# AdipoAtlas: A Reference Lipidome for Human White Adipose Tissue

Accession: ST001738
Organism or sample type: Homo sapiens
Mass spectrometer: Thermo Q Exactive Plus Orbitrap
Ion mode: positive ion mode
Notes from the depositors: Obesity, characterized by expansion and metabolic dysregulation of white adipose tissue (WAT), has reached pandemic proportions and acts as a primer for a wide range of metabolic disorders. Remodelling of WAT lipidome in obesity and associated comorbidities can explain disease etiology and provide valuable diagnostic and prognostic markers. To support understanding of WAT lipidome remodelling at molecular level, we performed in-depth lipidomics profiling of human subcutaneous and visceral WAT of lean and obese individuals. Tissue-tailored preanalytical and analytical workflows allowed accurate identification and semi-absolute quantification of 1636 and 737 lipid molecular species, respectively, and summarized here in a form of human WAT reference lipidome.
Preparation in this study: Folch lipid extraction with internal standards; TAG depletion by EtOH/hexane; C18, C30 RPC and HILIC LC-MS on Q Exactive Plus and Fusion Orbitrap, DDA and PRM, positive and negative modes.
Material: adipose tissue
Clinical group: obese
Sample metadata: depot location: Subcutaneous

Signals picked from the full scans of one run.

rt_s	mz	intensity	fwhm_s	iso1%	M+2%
453	815.694	2.9e6	2	-	-
453	184.073	6.8e5	3	-	-
453	426.821	6.5e5	4	-	-
454	156.077	6.9e5	9	9	-
454	161.082	2.5e6	7	-	-
454	151.098	2.3e6	4	-	-
454	153.113	2.0e6	17	-	-
454	179.093	1.8e6	4	-	-
454	165.113	1.4e6	17	-	-
454	175.098	1.2e6	2	12	-
454	152.082	1.2e6	9	-	-
454	167.093	9.4e5	10	-	-
454	202.109	8.8e5	10	-	-
454	188.093	6.9e5	9	10	-
454	177.077	6.2e5	9	-	-
454	166.097	6.0e5	10	-	-
454	204.124	5.7e5	6	-	-
454	200.093	5.6e5	4	-	-
455	562.343	3.4e6	3	53	-
455	540.330	3.1e6	2	50	-
455	835.665	2.8e6	3	51	15
455	186.995	1.5e6	7	-	-
455	807.634	1.4e6	2	64	-
455	426.319	1.3e6	4	-	-
455	165.051	1.3e6	4	15	7
455	827.699	1.2e6	2	53	-
455	783.637	1.0e6	3	-	-
455	184.073	1.0e6	2	-	-
455	833.649	9.2e5	4	-	-
455	727.572	7.5e5	2	39	-
455	821.650	6.6e5	3	47	-
455	412.303	6.1e5	8	-	-
455	797.652	5.2e5	2	51	-
455	733.621	5.2e5	4	-	-
457	165.077	1.8e6	6	-	-
457	179.093	1.5e6	6	-	-
457	175.098	1.1e6	6	-	-
457	177.113	8.8e5	9	-	-
457	189.113	5.8e5	10	-	-
457	173.082	5.3e5	8	-	-
457	200.093	5.0e5	6	12	-
458	773.652	3.3e6	8	-	-
458	809.650	2.0e6	8	50	-
458	151.098	1.9e6	4	-	-
458	771.637	6.3e5	4	52	-
459	774.656	1.9e6	7	25	-
459	388.800	9.4e5	7	40	-
459	779.603	7.1e5	3	45	-
459	782.621	6.7e5	7	-	-
459	837.682	5.0e5	7	60	-
460	737.640	1.2e6	7	-	-
460	677.559	9.8e5	6	41	-
460	588.383	6.0e5	7	-	-
460	790.677	5.8e5	9	14	-
460	743.605	5.0e5	6	-	-
461	199.189	7.2e5	23	-	-
462	175.985	7.1e5	7	-	-
463	745.621	1.7e6	5	43	13
463	165.051	1.5e6	6	18	17
463	781.619	1.4e6	7	-	-
463	751.571	1.1e6	4	44	-
463	222.005	6.2e5	7	-	-
463	167.093	5.3e5	3	-	-
463	540.330	2.7e6	7	49	-
463	157.975	2.6e6	7	-	-
463	753.587	2.4e6	3	38	9
463	584.356	2.2e6	3	52	-
463	184.073	1.6e6	7	-	-
463	180.978	9.8e5	7	-	-
463	159.970	9.7e5	7	-	-
463	199.999	9.0e5	7	-	-
463	158.012	8.9e5	4	-	-
463	211.012	6.0e5	7	-	-
463	518.317	5.4e5	6	40	-
463	158.972	5.2e5	6	-	-
463	262.981	5.2e5	6	-	-
463	413.311	4.8e5	8	-	-
464	186.995	1.8e6	4	-	-
464	268.998	1.3e6	8	-	-
464	385.280	6.9e5	3	47	-
465	164.101	6.5e5	2	-	-
466	717.590	3.3e6	2	40	11
466	151.098	2.0e6	3	-	-
466	385.144	7.3e5	3	-	-
466	715.574	4.8e5	2	-	-
467	214.085	5.0e5	11	-	-
467	214.084	4.9e5	4	-	-
467	216.085	3.1e6	5	-	-
467	165.077	2.3e6	3	8	-
467	161.082	2.1e6	2	-	-
467	179.093	1.9e6	3	-	-
467	175.098	1.1e6	3	-	-
467	152.082	9.8e5	3	-	-
467	177.077	5.6e5	3	-	-
467	156.077	5.5e5	3	-	-
467	189.113	5.4e5	3	-	-
467	173.082	4.8e5	5	10	-
469	363.162	2.4e6	3	16	-
469	371.264	2.1e6	3	-	-
469	200.996	1.9e6	2	-	-
